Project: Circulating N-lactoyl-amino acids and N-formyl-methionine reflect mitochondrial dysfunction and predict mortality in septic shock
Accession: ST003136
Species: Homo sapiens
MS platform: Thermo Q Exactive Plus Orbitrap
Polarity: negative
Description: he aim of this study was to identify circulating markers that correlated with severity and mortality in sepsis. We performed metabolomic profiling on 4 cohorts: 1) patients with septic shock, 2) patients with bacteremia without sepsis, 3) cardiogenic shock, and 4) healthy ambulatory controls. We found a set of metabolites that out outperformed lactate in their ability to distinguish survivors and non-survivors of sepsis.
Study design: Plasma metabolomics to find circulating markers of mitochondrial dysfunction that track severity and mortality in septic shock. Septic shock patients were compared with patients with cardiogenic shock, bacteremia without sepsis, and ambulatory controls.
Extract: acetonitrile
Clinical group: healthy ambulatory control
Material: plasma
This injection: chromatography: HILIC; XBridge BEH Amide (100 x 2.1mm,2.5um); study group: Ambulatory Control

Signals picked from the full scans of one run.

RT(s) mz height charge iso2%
438 182.032 4.3e5 - -
438 163.025 6.5e4 - -
438 411.043 6.1e4 - -
438 116.960 3.0e4 - -
440 155.046 8.8e4 - -
440 155.066 8.7e4 - -
440 302.948 5.5e4 - -
440 133.034 2.6e4 - -
441 242.080 3.8e4 - -
442 74.025 7.7e4 - -
442 140.012 4.9e4 - -
442 425.081 4.1e4 - -
442 105.019 3.0e4 - -
442 319.027 2.5e4 - -
444 148.033 3.0e4 - -
444 191.056 2.8e4 - -
446 263.013 1.3e5 - -
446 328.028 5.4e4 - -
447 220.945 1.2e5 - -
447 274.141 5.5e4 - -
450 114.980 5.4e4 - -
453 665.215 6.4e4 - -
455 201.136 1.3e5 - -
455 180.952 4.0e4 - -
455 162.960 2.5e4 - -
456 364.961 1.1e5 - -
458 304.939 2.9e4 - -
458 127.051 2.8e4 - -
458 158.970 2.5e4 - -
459 262.955 1.1e5 - -
459 196.983 5.0e4 - -
459 141.023 3.7e4 - -
460 387.027 2.7e4 - -
460 78.919 2.5e4 - -
463 446.964 3.9e4 - -
463 190.931 3.0e4 - -
464 182.989 6.2e4 - -
464 139.026 5.3e4 - -
464 182.013 3.4e4 - -
464 310.979 3.0e4 - -
465 200.986 1.0e5 - -
465 342.896 3.1e4 - -
465 342.979 2.8e4 - -
467 344.959 4.7e4 - -
467 216.919 2.5e4 - -
467 462.938 2.5e4 - -
468 320.914 4.0e4 - -
469 200.955 6.6e4 - -
471 167.021 3.8e5 - -
471 130.087 1.0e5 - -
471 340.001 9.8e4 - -
471 116.973 5.9e4 - -
471 183.016 5.3e4 - -
471 141.011 3.0e4 - -
472 234.921 2.6e4 - -
473 116.929 6.2e5 - -
473 298.932 1.4e5 - -
473 272.883 1.2e5 - -
473 213.002 5.7e4 - -
473 278.932 3.8e4 - -
473 402.917 3.2e4 - -
473 278.987 2.9e4 - -
476 282.958 2.5e5 - -
476 126.905 1.3e5 - -
476 380.935 7.5e4 - -
476 292.892 2.8e4 - -
476 256.961 2.7e4 - -
476 141.023 2.5e4 - -
477 310.902 3.5e4 - -
477 360.935 3.3e4 - -
478 91.030 2.2e5 - -
478 269.123 6.7e4 - -
478 118.952 5.7e4 - -
478 313.931 4.5e4 - -
480 187.120 3.0e5 1 -
480 292.946 6.6e4 - -
482 337.111 1.5e5 - -
482 397.049 5.3e4 - -
482 213.086 3.8e4 - -
482 235.079 3.6e4 - -
482 479.052 2.9e4 - -
482 441.096 2.8e4 - -
482 495.026 2.6e4 - -
483 305.048 6.3e4 - -
483 359.093 6.1e4 - -
483 451.201 5.9e4 - -
483 174.962 4.8e4 - -
483 419.114 4.8e4 - -
483 457.070 2.6e4 - -
485 195.086 2.9e5 - -
485 369.198 1.9e5 1 -
485 277.089 1.6e5 - -
485 375.066 1.3e5 - -
485 347.216 9.5e4 - -
485 178.059 4.7e4 - -
485 467.175 4.4e4 - -
485 231.063 4.0e4 - -
485 489.157 3.8e4 - -
485 487.177 3.4e4 - -
485 353.085 2.8e4 - -
485 183.035 2.6e4 - -
485 112.015 2.6e4 - -
486 196.994 3.7e5 - -
486 293.063 2.9e5 1 -
486 271.081 2.1e5 - -
486 174.102 7.3e4 - -
486 156.078 6.4e4 - -
486 309.037 4.0e4 - -
486 211.060 3.1e4 - -
486 445.193 2.8e4 - -
487 391.041 7.2e4 - -
487 189.125 4.2e4 - -
488 145.092 9.4e4 - -
488 186.077 4.2e4 - -
490 94.981 7.6e5 - -
490 341.192 1.5e5 - -
490 118.051 1.3e5 - -
490 132.086 8.6e4 - -
490 120.020 3.0e4 - -
490 96.978 2.9e4 - -
490 115.921 2.8e4 - -
491 313.089 1.0e5 - -
491 131.046 9.9e4 - -
491 333.079 8.4e4 - -
491 320.063 7.5e4 1 -
491 413.022 5.5e4 - -
491 221.031 4.2e4 - -
491 423.195 4.1e4 - -
491 325.162 3.8e4 - -
491 279.073 3.6e4 - -
491 281.031 3.4e4 - -
491 230.076 3.2e4 - -
491 349.097 3.1e4 - -
491 331.182 2.9e4 - -
491 343.100 2.8e4 - -
491 540.088 2.7e4 - -
491 327.201 2.6e4 - -
491 379.030 2.5e4 - -
492 265.057 2.5e5 1 -
492 185.091 1.9e5 - -
492 313.186 1.7e5 1 -
492 347.060 9.8e4 - -
492 331.100 6.4e4 - -
492 321.060 5.8e4 - -
492 361.111 4.3e4 - -
492 461.151 3.9e4 - -
492 294.179 3.7e4 - -
492 241.117 3.0e4 - -
492 160.061 2.8e4 - -
493 72.993 8.1e4 - -
493 145.103 7.3e4 - -
493 229.080 5.4e4 - -
493 397.040 4.9e4 - -
493 241.086 4.8e4 - -
493 309.105 4.7e4 - -
493 122.036 3.8e4 - -
493 197.994 3.6e4 - -
493 145.157 3.3e4 - -
493 283.068 3.0e4 - -
493 247.166 2.8e4 - -
493 198.991 2.7e4 - -
494 267.094 9.3e4 - -
494 243.075 5.0e4 - -
494 203.057 3.8e4 - -
494 299.170 3.1e4 - -
494 178.072 3.0e4 - -
494 333.066 2.8e4 - -
494 363.034 2.6e4 - -
496 227.101 2.4e5 1 -
496 95.980 4.3e4 - -
496 429.063 3.0e4 - -
497 385.016 5.5e4 - -
497 369.042 3.1e4 - -
498 232.925 2.2e5 - -
498 250.981 4.4e4 - -
498 512.082 3.4e4 - -
499 247.990 2.7e4 - -
501 278.000 3.6e4 - -
501 190.933 2.8e4 - -
501 451.045 2.7e4 - -
502 233.924 4.5e4 - -
507 286.912 6.6e4 1 46
508 228.004 2.7e4 - -
509 73.030 5.4e5 - -
509 433.026 3.4e4 - -
511 302.948 3.2e4 - -
511 156.944 2.9e4 - -
512 220.971 5.1e4 - -
514 173.130 6.4e4 - -
514 286.974 4.2e4 - -
516 73.030 5.1e5 - -
516 75.009 2.7e5 - -
517 191.056 2.8e4 - -
517 204.913 2.8e4 - -
518 136.962 2.6e4 - -
519 78.959 6.1e5 - -
521 209.030 1.0e5 - -
521 209.934 4.0e4 - -
522 130.041 3.0e4 - -
523 191.039 3.1e4 - -
